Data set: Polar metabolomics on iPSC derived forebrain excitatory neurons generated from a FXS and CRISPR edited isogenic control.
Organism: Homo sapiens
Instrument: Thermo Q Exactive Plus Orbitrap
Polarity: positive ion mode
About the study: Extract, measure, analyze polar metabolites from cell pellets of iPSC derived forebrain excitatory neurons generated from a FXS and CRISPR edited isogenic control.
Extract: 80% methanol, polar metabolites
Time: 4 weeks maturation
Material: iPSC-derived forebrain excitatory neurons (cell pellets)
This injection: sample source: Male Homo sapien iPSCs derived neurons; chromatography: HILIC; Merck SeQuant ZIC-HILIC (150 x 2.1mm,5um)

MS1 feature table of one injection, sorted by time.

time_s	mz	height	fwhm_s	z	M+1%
654	203.150	1.6e5	20	-	-
654	188.176	6.8e4	37	-	-
654	162.076	2.7e4	31	-	-
654	235.080	2.0e4	9	-	-
654	76.040	2.0e4	18	-	-
655	123.040	4.9e5	12	-	-
655	657.123	8.9e4	13	-	-
655	364.081	5.3e4	12	-	-
655	173.129	4.3e4	38	-	-
655	89.108	4.0e4	19	-	-
655	115.050	3.9e4	105	-	-
655	248.076	3.2e4	10	-	-
655	169.097	2.8e4	118	-	-
655	118.093	2.8e4	9	-	-
655	126.103	2.6e4	18	-	-
655	257.149	2.4e4	23	-	-
655	104.037	2.0e4	31	-	-
655	311.269	1.9e4	13	-	-
656	123.056	4.8e5	10	-	-
656	212.106	8.2e4	95	-	-
656	691.060	4.2e4	13	-	-
656	323.145	4.0e4	7	-	-
656	749.082	4.0e4	13	-	-
656	309.165	3.7e4	13	-	-
656	277.103	3.5e4	10	-	-
656	160.097	2.4e4	23	-	-
656	187.108	2.3e4	28	-	-
656	81.070	2.0e4	25	-	-
656	398.264	2.0e4	12	-	-
656	194.137	1.9e4	20	-	-
658	307.083	4.6e5	12	2	27
658	669.078	2.3e5	15	1	47
658	212.087	7.2e4	23	-	-
658	651.107	3.8e4	9	-	-
658	118.069	2.1e4	15	-	-
659	212.084	9.3e4	85	-	-
659	118.082	7.2e4	19	-	-
659	245.077	5.4e4	10	-	-
659	733.106	3.8e4	10	-	-
659	310.187	3.7e4	10	-	-
659	215.094	3.6e4	31	-	-
659	673.071	3.4e4	10	-	-
659	267.173	3.0e4	29	-	-
659	242.175	2.7e4	15	-	-
659	365.105	2.7e4	37	-	-
659	184.065	2.5e4	18	-	-
659	238.144	2.1e4	20	-	-
659	278.248	2.0e4	12	-	-
661	263.087	7.4e4	15	-	-
661	484.116	3.8e4	12	-	-
661	127.123	3.4e4	144	-	-
661	250.093	2.9e4	73	-	-
661	755.089	2.8e4	13	-	-
661	170.081	2.0e4	7	-	-
661	240.108	1.7e4	9	-	-
662	123.041	4.8e5	7	-	-
662	132.102	3.8e5	25	-	-
662	249.072	1.7e5	13	-	-
662	711.126	2.9e4	7	-	-
662	118.099	2.3e4	10	-	-
662	203.107	1.8e4	20	-	-
662	167.093	1.5e4	9	-	-
665	271.054	4.8e4	12	-	-
667	484.976	4.9e4	23	-	-
667	316.952	3.8e4	10	-	-
667	241.179	2.8e4	51	-	-
667	173.165	2.2e4	12	-	-
667	252.159	2.1e4	31	-	-
667	506.958	2.0e4	9	-	-
667	229.235	1.8e4	15	-	-
667	129.070	1.7e4	12	-	-
668	100.112	3.8e5	22	-	-
668	95.061	3.7e5	80	-	-
668	114.092	3.6e5	31	-	-
668	164.921	9.5e4	16	-	-
668	183.965	2.7e4	12	-	-
668	128.144	2.4e4	39	-	-
668	194.154	1.9e4	22	-	-
668	84.056	1.9e4	9	-	-
670	142.939	1.6e5	13	-	-
670	262.888	7.3e4	9	-	-
670	262.897	5.1e4	16	-	-
670	278.910	4.5e4	47	-	-
670	105.074	3.2e4	159	-	-
670	297.907	2.4e4	7	-	-
670	170.129	2.3e4	6	-	-
671	187.108	2.1e4	20	-	-
671	379.905	2.1e4	13	-	-
671	275.175	1.7e4	15	-	-
671	220.170	1.7e4	12	-	-
671	174.112	1.7e4	10	-	-
673	135.077	3.0e4	79	-	-
673	149.071	2.5e4	63	-	-
673	118.069	1.9e4	22	-	-
673	420.841	1.8e4	9	-	-
673	146.118	1.7e4	10	-	-
674	114.092	4.0e5	18	-	-
674	285.200	2.6e4	47	-	-
674	199.108	2.2e4	16	-	-
674	192.175	1.8e4	19	-	-
